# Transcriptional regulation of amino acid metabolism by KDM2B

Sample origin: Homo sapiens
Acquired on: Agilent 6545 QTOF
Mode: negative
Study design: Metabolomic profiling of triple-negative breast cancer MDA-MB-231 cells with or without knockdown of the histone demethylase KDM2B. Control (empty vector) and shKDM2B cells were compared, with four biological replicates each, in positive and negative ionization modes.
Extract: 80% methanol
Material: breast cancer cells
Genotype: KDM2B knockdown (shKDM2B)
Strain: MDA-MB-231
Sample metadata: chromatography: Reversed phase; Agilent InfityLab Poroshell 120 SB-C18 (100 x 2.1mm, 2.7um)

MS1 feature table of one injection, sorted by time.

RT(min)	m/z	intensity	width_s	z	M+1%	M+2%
6.16	243.0874	5.2e4	47	-	-	-
6.16	364.0645	4.0e4	6	-	-	-
6.17	327.1350	7.7e4	4	1	26	-
6.19	252.0875	2.0e5	4	1	14	-
6.20	356.1830	1.5e5	4	1	20	-
6.20	382.5511	1.4e5	33	2	31	-
6.21	261.0418	2.8e5	37	-	-	-
6.21	243.1711	6.9e4	2	1	18	-
6.22	274.9861	1.9e5	5	-	-	-
6.22	145.0495	1.6e5	4	-	-	-
6.22	319.9833	3.6e4	5	-	-	-
6.23	197.0425	2.4e5	6	1	10	-
6.23	235.0798	1.4e5	5	-	-	-
6.23	187.0134	7.5e4	5	-	-	-
6.24	411.1264	1.3e5	4	1	22	-
6.24	164.8349	1.1e5	6	1	5	-
6.24	264.9567	4.7e4	4	-	-	-
6.26	293.1148	2.0e5	4	1	14	-
6.26	201.0760	9.8e4	72	-	-	-
6.28	220.0292	8.6e4	18	-	-	-
6.29	905.4753	1.2e5	4	1	54	17
6.32	462.1143	6.7e4	4	-	-	-
6.32	233.0428	4.9e4	32	-	-	-
6.33	334.1439	3.7e4	4	-	-	-
6.35	443.1702	6.2e4	4	1	20	26
6.35	232.0466	5.8e4	37	-	-	-
6.36	188.0216	4.4e4	74	-	-	-
6.37	287.1250	5.1e4	3	-	-	-
6.39	452.0966	7.9e4	4	1	22	5
6.40	172.0970	3.9e4	5	-	-	-
6.41	299.1172	7.3e4	4	1	17	-
6.43	164.9263	1.1e5	26	-	-	-
6.44	131.0336	7.0e4	20	-	-	-
6.50	339.1022	1.1e5	4	1	17	-
6.51	699.3214	1.7e5	4	2	70	-
6.51	243.0874	6.3e4	27	-	-	-
6.53	390.1679	2.5e5	4	1	23	4
6.53	500.3092	9.3e4	4	1	26	7
6.54	302.1514	1.8e5	4	-	-	-
6.54	101.0230	1.4e5	9	-	-	-
6.55	130.9912	6.5e4	5	-	-	-
6.55	93.0065	5.6e4	175	-	-	-
6.56	295.1119	8.6e4	4	1	17	-
6.57	295.0064	4.5e4	5	1	18	-
6.58	599.3519	9.2e4	4	1	34	8
6.59	630.7862	7.9e4	4	2	73	-
6.59	331.1401	5.1e4	47	-	-	-
6.60	784.1507	2.8e5	12	1	31	9
6.62	356.0920	1.0e5	4	1	13	-
6.65	358.1983	4.2e4	4	-	-	-
6.67	101.0230	1.4e5	311	-	-	-
6.67	364.1882	9.0e4	5	1	23	-
6.67	428.2512	4.1e4	4	1	23	-
6.67	254.0670	4.0e4	34	-	-	-
6.68	228.0427	1.1e5	4	-	-	-
6.68	352.9077	5.9e4	4	1	16	91
6.69	706.2181	2.3e5	4	1	32	12
6.69	684.3753	6.2e4	4	2	68	-
6.70	812.3229	2.9e5	4	1	40	11
6.73	235.0222	6.3e4	151	-	-	-
6.73	316.1874	5.0e4	4	-	-	-
6.75	680.3176	9.1e4	4	2	63	-
6.75	279.1479	6.1e4	4	1	13	30
6.77	402.1340	4.5e4	4	1	16	-
6.81	131.0336	7.0e4	8	-	-	-
6.82	363.1116	1.3e5	4	1	20	30
6.82	334.1773	8.0e4	4	1	24	-
6.82	395.1232	3.6e4	4	-	-	-
6.84	154.0133	4.9e4	5	-	-	-
6.86	200.0381	4.7e4	4	-	-	-
6.86	243.0874	6.3e4	16	-	-	-
6.86	231.0499	3.9e4	9	-	-	-
6.87	158.0109	4.2e4	70	-	-	-
6.90	270.0255	9.5e4	5	-	-	-
6.90	130.9912	6.8e4	3	-	-	-
6.90	205.8391	4.3e4	14	-	-	-
6.92	144.9907	8.8e4	7	-	-	-
6.93	230.9966	6.1e4	3	-	-	-
6.95	487.1957	7.5e4	4	1	21	-
6.96	472.2416	3.9e4	4	1	26	-
6.97	215.0922	3.1e5	44	-	-	-
6.97	241.1187	1.8e5	4	1	14	-
7.00	203.0339	8.7e4	128	-	-	-
7.01	229.1077	9.9e4	41	1	12	-
7.01	257.1029	6.0e4	109	-	-	-
7.03	185.0268	2.3e5	11	1	8	-
7.04	231.0872	3.8e4	5	-	-	-
7.05	158.0811	1.4e5	5	-	-	-
7.05	505.1981	1.1e5	4	1	19	-
7.05	385.2462	5.8e4	4	1	16	-
7.05	231.0499	4.1e4	6	-	-	-
7.06	300.1932	2.7e5	4	1	15	-
7.08	362.1760	2.6e5	4	1	14	4
7.08	599.3519	9.9e4	4	1	31	6
7.10	145.0495	1.0e5	14	-	-	-
7.12	130.9912	7.4e4	10	-	-	-
7.14	764.8406	3.1e5	4	2	76	-
7.15	279.1479	1.9e5	4	1	16	29
7.15	248.0244	7.9e4	84	-	-	-
7.15	295.1119	7.4e4	4	1	13	-
7.15	93.0065	5.4e4	5	-	-	-
7.15	311.1593	4.4e4	4	-	-	-
7.16	343.0962	3.7e4	4	-	-	-
7.17	455.2518	2.3e5	5	1	22	4
7.19	719.3442	5.7e4	5	2	87	-
7.20	563.2832	3.8e4	4	1	32	-
7.20	599.3522	3.6e4	4	-	-	-
7.23	348.0689	5.0e4	7	-	-	-
7.23	463.2208	3.8e4	4	1	25	-
7.24	585.2197	1.4e5	4	1	30	7
7.24	659.2548	4.5e4	4	1	27	-
7.25	221.9465	1.7e5	368	-	-	-
7.26	252.0879	2.6e5	4	-	-	-
7.26	120.0442	4.0e4	23	-	-	-
7.27	164.8349	1.3e5	52	-	-	-
7.27	883.3593	5.5e4	4	1	52	13
7.28	339.1021	5.4e4	4	1	16	-
7.28	243.0874	4.2e4	48	-	-	-
7.29	626.3991	7.3e4	4	1	35	10
7.29	399.2734	7.0e4	4	1	21	-
7.31	241.1191	3.2e5	4	1	15	-
7.32	158.0813	1.8e5	4	-	-	-
7.32	131.0702	1.7e5	8	-	-	-
7.32	277.1557	9.7e4	4	1	18	-
7.32	332.1655	6.6e4	4	-	-	-
7.33	135.0439	5.1e4	6	-	-	-
7.33	231.0499	4.8e4	19	-	-	-
7.33	716.3114	4.3e4	4	1	30	-
7.34	323.0702	1.3e5	5	1	17	-
7.34	317.1239	9.0e4	25	1	20	-
7.34	271.1185	3.8e4	27	-	-	-
7.35	239.0590	2.5e5	5	1	8	-
7.36	277.0498	6.0e4	42	-	-	-
7.38	605.2615	3.7e4	4	-	-	-
7.41	316.1877	9.9e4	4	-	-	-
7.45	273.0168	1.4e5	44	-	-	-
7.45	248.0244	8.0e4	10	-	-	-
7.48	239.0922	4.4e4	21	-	-	-
7.48	292.0491	4.1e4	107	-	-	-
7.48	581.7370	1.5e5	5	2	54	-
7.48	226.9942	1.4e5	218	-	-	-
7.48	717.8732	1.0e5	4	2	77	-
7.48	170.8321	5.2e4	92	-	-	-
7.49	131.0702	1.8e5	5	-	-	-
7.49	358.1984	8.4e4	4	-	-	-
7.50	546.2201	1.1e5	4	2	65	-
7.51	421.1375	9.9e4	4	1	20	-
7.51	375.1660	9.0e4	12	1	20	-
7.52	248.0418	7.6e4	5	-	-	-
7.53	339.1021	7.8e4	4	1	19	-
7.53	287.1135	6.6e4	47	-	-	-
7.53	172.0970	5.3e4	5	-	-	-
7.53	170.9863	4.0e4	33	-	-	-
7.54	435.2257	1.5e5	4	1	23	3
7.55	277.1558	2.8e5	4	1	15	2
7.56	254.0218	1.3e5	4	-	-	-
7.56	158.9774	9.3e4	13	-	-	-
7.56	203.0339	1.0e5	15	-	-	-
7.56	130.9912	7.2e4	6	-	-	-
7.58	273.0981	1.8e5	21	1	14	-
7.58	590.7677	7.8e4	3	2	62	-
7.58	225.0074	3.8e4	11	-	-	-
7.60	187.0604	5.3e4	7	-	-	-
7.61	334.1772	1.3e5	4	1	19	-
7.61	164.9263	1.1e5	5	-	-	-
7.61	248.0244	8.4e4	9	-	-	-
7.64	780.8532	1.5e5	4	2	79	-
7.64	164.8349	1.1e5	3	-	-	-
7.64	231.0499	6.3e4	12	-	-	-
7.65	644.3525	4.7e4	4	1	32	-
7.67	351.1020	1.8e5	4	1	19	-
7.67	236.0380	5.4e4	4	-	-	-
7.67	334.9972	3.8e4	43	-	-	-
7.68	481.2130	1.2e5	4	1	30	-
7.68	171.0652	8.1e4	13	-	-	-
7.68	588.2898	6.7e4	3	1	30	84
7.68	289.0119	4.3e4	20	-	-	-
7.69	276.9916	7.8e4	5	-	-	-
7.69	127.0751	6.2e4	9	-	-	-
7.70	159.0654	2.3e5	5	1	7	-
7.71	192.0657	1.1e5	4	-	-	-
7.71	231.0870	7.8e4	7	-	-	-
7.73	586.2517	5.0e4	4	2	79	-
7.73	664.3463	3.7e4	4	1	41	-
7.75	339.1023	1.4e5	4	1	17	-
7.76	373.2088	1.9e5	4	1	16	-
7.76	202.0375	8.7e4	154	-	-	-
7.77	364.1883	5.9e4	4	1	19	-
7.77	935.3486	4.0e4	3	1	40	-
7.78	203.0204	1.1e5	4	-	-	-
7.78	188.0217	4.3e4	174	-	-	-
7.78	522.2387	3.0e5	5	1	28	4
7.78	379.0972	1.8e5	4	1	18	-
7.78	433.0170	1.6e5	5	1	25	19
7.78	431.0702	7.4e4	4	-	-	-
7.78	396.0874	6.8e4	4	-	-	-
7.78	1094.5842	3.9e4	4	2	89	-
7.80	355.0730	3.2e5	4	1	17	-
7.80	950.5402	2.0e5	4	2	106	-
7.80	207.0116	1.4e5	5	-	-	-
